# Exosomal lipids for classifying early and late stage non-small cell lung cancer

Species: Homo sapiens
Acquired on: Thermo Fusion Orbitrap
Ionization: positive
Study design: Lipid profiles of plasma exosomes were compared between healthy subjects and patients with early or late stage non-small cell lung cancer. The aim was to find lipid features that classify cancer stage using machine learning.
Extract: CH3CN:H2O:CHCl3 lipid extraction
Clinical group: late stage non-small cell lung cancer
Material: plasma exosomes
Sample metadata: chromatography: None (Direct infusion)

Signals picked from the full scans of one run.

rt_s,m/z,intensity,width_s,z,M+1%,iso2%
81,358.241,4.9e5,161,-,-,-
81,923.746,4.9e5,140,-,-,-
81,897.731,4.6e5,134,1,63,-
81,566.570,4.2e5,156,-,-,-
81,916.797,3.9e5,75,-,-,-
81,687.548,3.7e5,97,-,-,-
81,768.590,2.4e5,134,-,-,-
81,473.286,2.2e5,27,-,-,-
81,392.288,2.0e5,65,-,-,-
86,604.370,3.6e5,140,-,-,-
86,585.375,3.2e5,151,-,-,-
86,636.556,2.6e5,66,-,-,-
91,899.710,1.2e6,161,1,62,-
91,465.218,4.0e5,167,-,-,-
91,640.603,2.4e5,118,-,-,-
91,312.326,2.3e5,124,-,-,-
97,875.789,6.0e6,32,-,-,-
97,599.390,3.1e6,161,-,-,-
97,919.715,1.5e6,75,1,60,-
97,811.604,1.2e6,161,-,-,-
97,496.340,7.1e5,161,-,-,-
97,895.715,7.0e5,140,1,65,-
97,915.684,6.6e5,156,1,63,-
97,903.732,5.7e5,161,-,-,-
97,316.256,5.1e5,161,-,-,-
97,424.282,4.2e5,145,-,-,-
97,702.651,3.8e5,156,-,-,-
97,520.340,3.7e5,151,-,-,-
97,681.996,3.3e5,91,-,-,-
97,385.274,3.3e5,140,-,-,-
97,914.781,3.2e5,102,-,-,-
97,704.578,3.1e5,134,-,-,-
97,891.684,3.0e5,108,-,-,-
97,723.588,2.9e5,161,-,-,-
97,869.700,2.4e5,38,-,-,-
102,663.454,5.0e6,161,-,-,-
102,701.619,5.0e6,161,-,-,-
102,415.211,4.3e6,167,-,-,-
102,917.699,1.7e6,156,1,70,-
102,202.180,1.5e6,161,-,-,-
